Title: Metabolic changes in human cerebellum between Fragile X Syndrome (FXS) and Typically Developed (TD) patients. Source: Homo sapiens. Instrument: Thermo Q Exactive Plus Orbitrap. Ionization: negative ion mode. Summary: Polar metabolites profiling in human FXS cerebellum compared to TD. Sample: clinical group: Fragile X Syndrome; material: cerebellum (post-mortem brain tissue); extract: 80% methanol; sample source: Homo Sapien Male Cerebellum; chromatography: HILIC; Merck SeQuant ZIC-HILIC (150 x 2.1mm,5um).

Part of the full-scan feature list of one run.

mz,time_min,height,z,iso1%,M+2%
428.027,9.18,1.6e4,-,-,-
274.105,9.20,8.9e4,1,15,-
487.101,9.20,4.1e4,1,16,-
230.115,9.23,4.1e4,-,-,-
152.923,9.23,3.2e4,-,-,-
261.038,9.23,2.9e4,-,-,-
264.946,9.23,2.9e4,-,-,-
242.883,9.23,2.3e4,-,-,-
154.884,9.23,2.2e4,-,-,-
91.930,9.25,8.5e4,-,-,-
97.028,9.25,3.1e4,-,-,-
130.925,9.25,2.6e4,-,-,-
168.910,9.25,2.6e4,-,-,-
150.001,9.25,2.3e4,-,-,-
138.019,9.25,2.0e4,-,-,-
147.029,9.28,1.3e5,-,-,-
132.056,9.28,7.5e4,-,-,-
606.076,9.28,5.3e4,1,21,-
129.018,9.28,4.0e4,-,-,-
92.024,9.28,3.7e4,-,-,-
186.078,9.28,3.3e4,-,-,-
163.061,9.28,3.3e4,-,-,-
148.051,9.28,3.1e4,-,-,-
136.051,9.28,2.8e4,-,-,-
105.045,9.28,2.6e4,-,-,-
100.003,9.28,2.5e4,-,-,-
122.035,9.28,2.4e4,-,-,-
133.051,9.28,2.4e4,-,-,-
137.023,9.28,1.9e4,-,-,-
162.066,9.28,1.9e4,-,-,-
156.102,9.28,1.6e4,-,-,-
234.839,9.28,4.0e4,-,-,-
134.922,9.30,1.2e5,-,-,-
136.918,9.30,4.6e4,-,-,-
182.864,9.30,3.5e4,-,-,-
202.890,9.30,3.1e4,-,-,-
109.941,9.30,3.1e4,-,-,-
180.957,9.30,2.3e4,-,-,-
196.910,9.30,2.1e4,-,-,-
201.113,9.30,2.0e4,-,-,-
